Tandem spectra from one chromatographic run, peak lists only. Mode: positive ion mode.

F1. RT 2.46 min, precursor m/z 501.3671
496.419/100
496.339/30
479.392/15
478.329/2
339.220/2
283.175/52
239.148/3
184.073/6
177.111/4
133.085/3

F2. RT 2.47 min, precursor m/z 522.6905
501.374/100
496.419/20
496.339/6
479.396/3
283.175/6
184.073/6

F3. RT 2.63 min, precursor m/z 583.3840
583.383/44
575.464/3
452.393/25
435.368/14
239.148/29
219.174/100

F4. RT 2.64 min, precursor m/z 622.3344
622.343/50
612.518/23
612.252/7
595.491/31
592.475/13
583.381/100
583.245/10
577.479/54
575.465/50
559.470/32
557.459/58
539.452/15
525.368/6
452.395/31
435.393/7
435.361/30
405.375/17
403.362/10
391.355/8
315.256/19
297.242/19
279.232/67
277.215/10
261.223/8
239.148/18
219.174/92
209.152/9
184.074/10

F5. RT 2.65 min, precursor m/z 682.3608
682.363/100
680.176/1
675.260/9
659.287/28
637.306/17
581.242/8
525.180/2

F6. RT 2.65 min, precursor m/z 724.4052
724.409/100
695.357/79
682.361/52
675.258/2
659.286/7
637.304/14
581.243/9
525.178/2
88.113/31

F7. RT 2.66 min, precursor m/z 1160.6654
1160.668/14
724.409/66
695.358/33
682.361/22
659.285/3
637.302/7
581.242/3
524.370/100

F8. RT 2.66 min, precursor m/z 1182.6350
1182.651/25
1160.668/14
724.408/36
695.358/17
682.360/12
637.305/4
546.352/37
524.371/100

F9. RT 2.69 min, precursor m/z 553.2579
553.254/100
419.182/3
408.367/20
391.340/34
195.122/33
177.112/1
151.096/1
133.085/1

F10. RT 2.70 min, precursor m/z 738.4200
738.418/100
659.286/1
637.302/20
581.238/8
553.400/1
553.254/47
525.178/1
419.182/2
408.366/3
391.341/4
102.128/13
102.091/1

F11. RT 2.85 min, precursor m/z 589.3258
589.324/37
553.256/100
531.273/53
508.375/12
419.179/4
411.180/3
397.198/4
263.127/3
59.063/30

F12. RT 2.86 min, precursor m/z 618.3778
618.379/44
614.534/9
614.470/4
597.508/10
589.426/2
589.327/45
579.497/14
561.486/7
554.258/2
553.254/100
531.271/42
508.375/11
419.181/3
397.198/4
317.269/39
299.258/36
281.247/26
263.236/16
245.228/8
221.231/2
193.160/2
179.145/2
165.127/2
161.133/2
119.086/3
88.113/42

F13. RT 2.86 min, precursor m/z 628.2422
628.239/100
618.478/35
618.372/46
618.207/3
614.538/8
614.481/3
614.239/2
597.506/10
595.680/2
589.323/45
579.493/11
561.477/4
553.302/2
553.252/87
531.272/43
518.291/2
518.268/6
516.278/5
508.374/8
419.187/3
338.239/2
317.268/21
299.257/25
281.246/18
268.297/7
263.237/9
245.227/5

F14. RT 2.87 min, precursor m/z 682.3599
682.362/84
659.285/83
655.574/3
655.333/13
638.308/100
637.302/31
628.242/8
618.371/5
589.332/2
582.245/39
581.240/19
553.255/6
526.181/8
525.181/6
393.087/3

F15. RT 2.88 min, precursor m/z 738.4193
738.425/17
724.409/80
698.367/3
695.395/8
695.352/61
682.453/2
682.361/100
659.283/54
655.328/11
655.302/3
638.304/75
637.305/30
635.470/3
635.440/3
628.248/10
618.373/4
589.322/3
582.260/7
582.235/16
581.238/18
580.546/2
553.259/7
531.259/3
526.177/9
525.185/5
102.128/4

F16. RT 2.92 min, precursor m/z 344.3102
344.307/100
327.199/2
327.077/47
268.299/15
251.046/2
233.035/4
153.068/3
152.062/2
58.067/3

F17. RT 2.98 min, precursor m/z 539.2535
539.261/13
536.673/2
521.424/3
520.389/4
520.375/7
510.390/100
466.402/4
466.327/31
448.317/7
379.283/17
312.325/4
294.325/4
294.312/6
279.224/2
185.076/2
184.073/44
175.013/2
159.078/5

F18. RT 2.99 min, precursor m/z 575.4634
575.461/11
569.489/5
569.228/48
557.456/5
554.259/40
554.172/28
539.388/8
539.252/4
538.386/21
537.146/10
519.127/12
510.392/26
466.324/7
433.147/8
429.086/6
420.190/4
377.084/5
373.080/20
371.099/100
359.026/6
355.069/69
327.065/4
303.020/8
299.060/35
297.081/5
285.009/21
225.042/15
223.063/24

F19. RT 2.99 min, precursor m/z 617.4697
617.470/84
575.458/27
575.107/6
569.225/53
557.462/10
554.256/49
554.188/7
554.170/13
539.379/10
538.384/17
537.146/12
519.144/14
510.387/23
433.156/20
415.124/11
379.279/14
373.081/24
371.100/100
355.069/70
339.253/7
337.239/12
335.177/7
303.019/13
299.060/29
297.081/9
285.009/14
225.041/9
223.064/20

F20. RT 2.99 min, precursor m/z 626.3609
626.359/44
617.472/100
617.380/15
617.194/8
617.169/11
575.467/11
569.224/52
557.455/8
554.253/65
554.169/28
539.396/9
538.389/32
537.138/8
510.393/25
466.331/7
433.153/19
377.094/8
373.076/17
371.100/77
359.026/8
355.070/42
337.234/8
303.022/12
299.060/23
285.009/7
225.041/13
223.063/19
88.113/16

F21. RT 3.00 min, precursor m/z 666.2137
666.215/100
664.217/81
626.361/3
626.247/2
617.471/5
569.226/2
556.245/3
554.250/12
552.251/4
371.101/3
346.302/3
344.306/7

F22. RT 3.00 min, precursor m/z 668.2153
668.214/31
666.215/100
664.217/29
617.471/2
556.247/4
554.251/10
346.305/3
344.306/5

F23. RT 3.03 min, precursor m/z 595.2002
595.200/8
582.203/100
578.489/5
560.474/7
537.407/8
537.284/2
537.153/2
415.123/4
371.100/20
355.068/9
345.069/3
303.019/7
223.064/6
59.062/16

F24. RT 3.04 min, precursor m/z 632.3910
610.538/4
610.428/44
595.493/5
595.427/5
595.196/16
582.205/100
578.485/9
577.482/3
560.474/12
557.372/5
547.463/4
542.461/3
537.410/8
537.251/3
482.372/7
441.369/4
435.166/5
417.371/40
415.122/3
382.176/3
373.081/3
371.102/20
355.071/6
303.017/5
223.062/2
151.075/23
102.128/9
88.112/3

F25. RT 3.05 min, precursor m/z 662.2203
662.219/100
632.379/27
610.475/1
610.432/12
610.185/1
595.203/5
582.205/27
578.481/1
575.465/1
560.471/4
557.382/3
552.280/1
552.250/8
537.411/3
482.379/2
442.279/2
435.165/1
417.371/11
414.205/1
373.081/2
371.099/5
355.072/2
344.304/6
223.067/1
151.076/2
132.139/1
132.113/1
120.058/2

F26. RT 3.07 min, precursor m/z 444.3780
444.376/29
431.383/27
431.353/5
408.306/22
406.299/4
391.300/4
391.286/8
355.072/6
279.168/4
266.174/6
250.176/36
244.189/5
236.159/18
228.194/8
222.184/3
220.168/3
211.168/4
209.178/3
209.151/5
209.079/5
206.152/4
191.142/5
191.072/5
175.148/7
173.132/9
167.031/6
149.023/25
59.063/100

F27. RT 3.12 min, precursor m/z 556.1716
556.170/18
539.257/8
539.153/9
521.135/7
473.359/22
443.339/4
436.341/5
424.286/7
391.286/5
375.079/5
373.099/78
372.102/20
371.101/23
367.281/100
357.068/34
356.070/10
355.069/14
301.059/10
300.062/5
299.064/12
297.080/4
287.007/9
285.009/7
225.060/13
225.042/4
224.065/7
223.062/19
159.081/5

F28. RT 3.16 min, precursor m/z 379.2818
379.283/6
362.325/8
351.307/23
345.299/50
329.241/2
327.288/100
271.263/7
253.252/17

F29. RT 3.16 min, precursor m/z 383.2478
383.252/37
379.279/10
362.323/11
359.247/35
351.306/32
345.298/50
344.195/2
341.235/65
331.320/4
329.239/5
327.288/100
323.223/8
313.310/5
271.261/5
253.251/15

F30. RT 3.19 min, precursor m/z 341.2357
327.289/100
327.259/5
327.080/18
302.316/9
302.292/3
285.240/3
59.064/13

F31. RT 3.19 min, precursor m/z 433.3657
433.363/24
413.327/5
413.306/5
413.266/89
405.280/3
401.288/13
383.280/19
359.245/17
345.232/6
341.236/29
341.094/15
327.290/100
301.143/6
301.128/3
251.051/2
207.120/2
152.060/5
120.089/4
119.085/2

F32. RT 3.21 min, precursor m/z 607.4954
607.497/8
599.460/100
599.407/16
577.481/7
577.293/2
573.446/19
559.471/8
443.332/8
443.305/3
443.264/4
433.366/3
413.264/10
405.372/2
401.289/7
383.282/8
383.247/2
359.244/7
345.232/2
341.236/14
327.289/7
327.220/2
302.300/2
221.179/8
220.176/20
219.173/18

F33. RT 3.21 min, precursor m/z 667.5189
667.514/17
619.489/100
619.329/9
607.498/10
599.461/30
599.406/3
573.445/5
559.471/2
443.338/2
383.283/2
359.247/4
341.234/6
339.251/12

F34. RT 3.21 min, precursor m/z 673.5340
673.530/15
667.518/29
631.507/2
619.490/100
619.333/10
607.496/12
599.462/25
599.405/4
582.385/2
577.480/2
573.443/5
443.337/3
383.283/4
383.247/3
367.280/6
359.248/7
345.233/3
341.234/10
339.251/9
329.241/34
327.219/5

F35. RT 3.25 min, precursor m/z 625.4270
625.431/45
602.479/11
602.354/100
496.338/9
432.391/3
384.188/4
369.287/8
219.173/4

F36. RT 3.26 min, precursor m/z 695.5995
695.599/22
625.431/79
602.483/8
602.355/68
496.338/6
432.390/4
369.288/4
351.307/100
350.303/3

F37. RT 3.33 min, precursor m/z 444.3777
444.379/49
408.308/29
402.291/2
391.284/10
384.252/2
362.304/12
360.250/4
342.239/7
341.236/2
327.290/2
294.166/4
279.159/2
266.173/13
250.178/46
248.160/3
236.162/25
222.182/2
220.166/4
206.152/4
192.136/3
178.119/4
167.033/2
149.023/11
59.063/100

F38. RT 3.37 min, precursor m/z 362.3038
345.300/54
334.307/6
327.289/100
317.283/3
271.264/6
253.252/24
244.191/4
235.244/2
228.196/3
137.132/2
123.116/4
71.087/3
57.072/8

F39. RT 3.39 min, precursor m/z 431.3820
431.385/27
391.283/28
345.299/6
327.289/8
279.160/9
244.191/4
228.196/6
209.080/6
191.070/7
175.147/2
167.034/14
163.147/3
149.023/100

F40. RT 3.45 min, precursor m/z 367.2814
367.281/100
279.103/4
279.092/21
260.081/1
237.097/6
237.061/14
219.086/4
219.053/36
209.080/10
201.048/1
195.050/25
195.016/35
191.070/7
177.042/16
177.007/8
173.054/5
167.028/3
149.022/55
109.111/2

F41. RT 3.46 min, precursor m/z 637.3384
599.462/67
599.397/2
581.458/3
581.282/5
552.402/100
550.627/2
546.497/3
534.392/6
367.282/16
353.190/4
321.238/6
319.224/3
184.072/7

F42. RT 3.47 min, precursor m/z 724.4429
724.440/20
654.329/18
637.316/100
581.277/6
552.403/2
353.186/3
88.113/2

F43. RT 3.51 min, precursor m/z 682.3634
682.360/54
637.337/14
581.274/2
413.265/100
301.139/6

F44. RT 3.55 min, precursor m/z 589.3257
589.323/26
478.387/100
478.229/2
443.388/2
436.341/72
429.328/5
429.270/2
429.241/8
391.284/85
279.159/12
209.081/9
191.070/8
167.032/10
149.023/24
59.062/25

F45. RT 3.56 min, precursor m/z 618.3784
618.376/57
589.474/7
589.460/3
589.429/14
589.327/72
478.471/3
478.386/100
478.308/3
478.258/7
436.340/77
429.359/3
429.241/10
413.263/3
391.284/97
355.274/3
279.159/23
209.078/16
191.069/6
167.031/7
149.025/10
119.085/3
88.113/18

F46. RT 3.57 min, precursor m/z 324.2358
324.235/100
279.093/13
261.108/45
210.033/11
200.059/3
196.066/13
196.024/13
195.019/10
177.044/13
158.014/7
146.063/32
136.127/9
135.116/9
123.123/6
123.116/34
112.078/29
69.071/11
57.037/3

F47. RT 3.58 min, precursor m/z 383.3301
383.326/100
334.306/50
334.267/7
324.308/3
324.262/24
324.234/82
323.191/3
317.281/22
317.273/3
296.932/5
279.090/8
261.136/8
261.110/20
241.124/6
219.057/15
157.096/4
147.115/7
146.063/18
135.116/3
130.931/5
119.082/4
115.055/7
59.061/2

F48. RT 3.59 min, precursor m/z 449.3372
384.168/3
383.333/30
341.269/2
334.311/5
324.235/14
317.284/6
279.093/5
135.117/3
59.063/100

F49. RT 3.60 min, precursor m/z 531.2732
531.273/44
492.442/5
492.407/47
492.336/3
475.294/31
449.337/43
449.279/6
419.235/14
383.367/4
383.329/76
363.167/25
334.309/5
324.235/32
317.289/11
307.103/4
279.093/4
269.151/3
263.125/3
261.111/5
251.046/7
243.106/4
241.122/5
235.146/6
149.025/5
135.080/6
133.065/29
119.086/100
117.068/6

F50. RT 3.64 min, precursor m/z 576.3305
576.336/16
559.488/3
559.464/6
531.270/22
397.202/5
381.296/100
310.308/47
293.284/4
279.232/8
275.270/4
263.122/2
190.956/2
133.065/6
119.085/21

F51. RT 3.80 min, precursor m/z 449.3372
449.336/24
284.294/83
59.063/100

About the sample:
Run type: pooled QC
Data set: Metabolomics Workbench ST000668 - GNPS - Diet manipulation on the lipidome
